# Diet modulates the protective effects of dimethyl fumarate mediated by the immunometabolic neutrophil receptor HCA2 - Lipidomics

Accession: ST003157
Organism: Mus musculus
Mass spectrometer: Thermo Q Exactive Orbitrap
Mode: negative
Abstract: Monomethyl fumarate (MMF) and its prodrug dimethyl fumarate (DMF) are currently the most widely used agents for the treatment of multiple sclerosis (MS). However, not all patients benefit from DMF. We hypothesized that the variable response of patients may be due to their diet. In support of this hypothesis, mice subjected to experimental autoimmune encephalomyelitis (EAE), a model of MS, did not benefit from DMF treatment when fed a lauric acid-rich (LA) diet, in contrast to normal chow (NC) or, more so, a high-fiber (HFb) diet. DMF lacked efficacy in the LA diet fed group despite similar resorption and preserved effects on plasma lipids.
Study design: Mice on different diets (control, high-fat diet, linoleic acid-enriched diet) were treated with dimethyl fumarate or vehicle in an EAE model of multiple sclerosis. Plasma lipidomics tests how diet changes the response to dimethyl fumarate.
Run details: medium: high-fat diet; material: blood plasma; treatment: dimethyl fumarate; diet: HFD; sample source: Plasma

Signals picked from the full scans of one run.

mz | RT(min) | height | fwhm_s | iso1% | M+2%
366.870 | 0.09 | 3.8e4 | 7 | - | -
674.728 | 0.09 | 3.3e4 | 8 | - | -
469.782 | 0.50 | 7.0e4 | 7 | 14 | -
483.798 | 0.50 | 6.5e4 | 7 | - | -
352.854 | 0.50 | 3.7e4 | 7 | - | -
469.782 | 0.88 | 4.5e4 | 10 | - | -
483.798 | 0.88 | 3.8e4 | 7 | - | -
1475.792 | 1.22 | 7.5e5 | 15 | 63 | 60
1387.740 | 1.22 | 6.2e5 | 15 | - | -
510.879 | 1.22 | 5.9e5 | 9 | - | -
1607.870 | 1.22 | 4.4e5 | 15 | 86 | 64
1651.896 | 1.22 | 4.3e5 | 15 | - | -
1433.766 | 1.22 | 4.0e5 | 15 | - | -
594.842 | 1.22 | 3.6e5 | 9 | - | -
1695.921 | 1.22 | 2.7e5 | 15 | 97 | 92
1566.852 | 1.22 | 2.2e5 | 15 | - | -
1431.767 | 1.26 | 6.1e5 | 15 | - | -
1519.819 | 1.26 | 5.6e5 | 15 | 78 | -
1343.715 | 1.26 | 5.3e5 | 15 | 68 | -
1299.690 | 1.26 | 4.4e5 | 15 | 63 | -
1563.845 | 1.26 | 4.2e5 | 15 | - | -
1621.802 | 1.26 | 2.9e5 | 12 | - | -
374.052 | 1.26 | 2.6e5 | 13 | - | -
1577.776 | 1.26 | 2.5e5 | 12 | - | -
1401.674 | 1.26 | 2.1e5 | 10 | - | -
1390.747 | 1.26 | 2.1e5 | 13 | - | -
359.118 | 1.26 | 1.7e5 | 10 | - | -
395.095 | 1.31 | 6.4e5 | 11 | - | -
268.800 | 1.31 | 5.5e5 | 10 | - | -
1211.637 | 1.31 | 2.3e5 | 13 | - | -
366.020 | 1.31 | 2.1e5 | 11 | - | -
364.023 | 1.35 | 4.6e5 | 13 | - | -
1388.745 | 1.35 | 3.1e5 | 15 | - | -
367.104 | 1.39 | 4.7e5 | 11 | - | -
398.100 | 1.39 | 4.5e5 | 11 | - | -
428.111 | 1.39 | 3.3e5 | 11 | - | -
450.118 | 1.39 | 2.6e5 | 18 | - | -
281.139 | 1.39 | 2.4e5 | 15 | - | -
316.041 | 1.39 | 2.0e5 | 11 | - | -
298.978 | 1.39 | 1.2e5 | 13 | - | -
351.012 | 1.43 | 4.5e5 | 13 | - | -
313.065 | 1.43 | 4.1e5 | 13 | - | -
361.202 | 1.43 | 3.5e5 | 10 | - | -
352.996 | 1.43 | 2.5e5 | 11 | - | -
393.254 | 1.43 | 2.2e5 | 11 | - | -
335.047 | 1.43 | 1.9e5 | 19 | - | -
357.029 | 1.43 | 1.3e5 | 27 | - | -
354.993 | 1.43 | 1.2e5 | 8 | - | -
413.200 | 1.43 | 1.1e5 | 8 | - | -
366.985 | 1.43 | 1.0e5 | 22 | - | -
273.170 | 1.43 | 8.5e4 | 8 | - | -
419.000 | 1.43 | 8.1e4 | 19 | - | -
351.021 | 1.43 | 7.8e4 | 19 | - | -
356.992 | 1.43 | 7.6e4 | 13 | - | -
414.987 | 1.43 | 6.6e4 | 18 | - | -
300.005 | 1.48 | 2.4e5 | 49 | - | -
363.218 | 1.48 | 1.3e5 | 9 | - | -
348.998 | 1.48 | 1.3e5 | 15 | - | -
375.184 | 1.48 | 1.2e5 | 10 | - | -
496.274 | 1.48 | 9.5e4 | 15 | - | -
329.176 | 1.48 | 8.4e4 | 10 | - | -
319.121 | 1.48 | 7.7e4 | 10 | - | -
439.246 | 1.53 | 5.1e5 | 13 | 27 | 34
283.155 | 1.53 | 5.1e5 | 18 | 15 | -
449.275 | 1.53 | 4.7e5 | 10 | 22 | -
347.003 | 1.53 | 2.9e5 | 19 | - | -
359.189 | 1.53 | 2.1e5 | 13 | - | -
391.212 | 1.53 | 1.7e5 | 8 | - | -
403.270 | 1.53 | 1.0e5 | 15 | - | -
321.137 | 1.53 | 9.5e4 | 8 | - | -
353.010 | 1.53 | 6.2e4 | 17 | - | -
483.151 | 1.53 | 5.4e4 | 10 | - | -
331.191 | 1.56 | 3.5e5 | 10 | 23 | -
315.127 | 1.56 | 2.8e5 | 8 | - | -
345.207 | 1.56 | 2.1e5 | 8 | - | -
334.072 | 1.56 | 1.6e5 | 7 | - | -
273.072 | 1.56 | 9.1e4 | 15 | - | -
496.305 | 1.56 | 9.0e4 | 14 | - | -
327.218 | 1.56 | 8.7e4 | 14 | - | -
698.912 | 1.56 | 8.2e4 | 13 | - | -
493.301 | 1.56 | 7.6e4 | 13 | - | -
401.254 | 1.56 | 7.3e4 | 10 | - | -
368.985 | 1.56 | 6.0e4 | 22 | - | -
705.330 | 1.56 | 5.9e4 | 7 | - | -
498.289 | 1.59 | 5.5e5 | 15 | 36 | -
366.098 | 1.59 | 2.9e5 | 10 | - | -
556.325 | 1.59 | 2.1e5 | 13 | - | -
407.280 | 1.59 | 1.9e5 | 13 | - | -
427.169 | 1.59 | 1.6e5 | 10 | 34 | -
545.107 | 1.59 | 9.1e4 | 7 | - | -
373.003 | 1.59 | 7.4e4 | 22 | - | -
674.035 | 1.59 | 6.7e4 | 12 | - | -
709.150 | 1.59 | 6.1e4 | 7 | - | -
681.056 | 1.59 | 5.1e4 | 17 | - | -
305.142 | 1.59 | 5.1e4 | 13 | - | -
580.326 | 1.59 | 4.6e4 | 12 | - | -
719.008 | 1.59 | 4.4e4 | 9 | - | -
267.160 | 1.61 | 7.5e5 | 11 | 18 | -
497.167 | 1.61 | 3.2e5 | 14 | 33 | -
365.023 | 1.61 | 2.3e5 | 9 | - | -
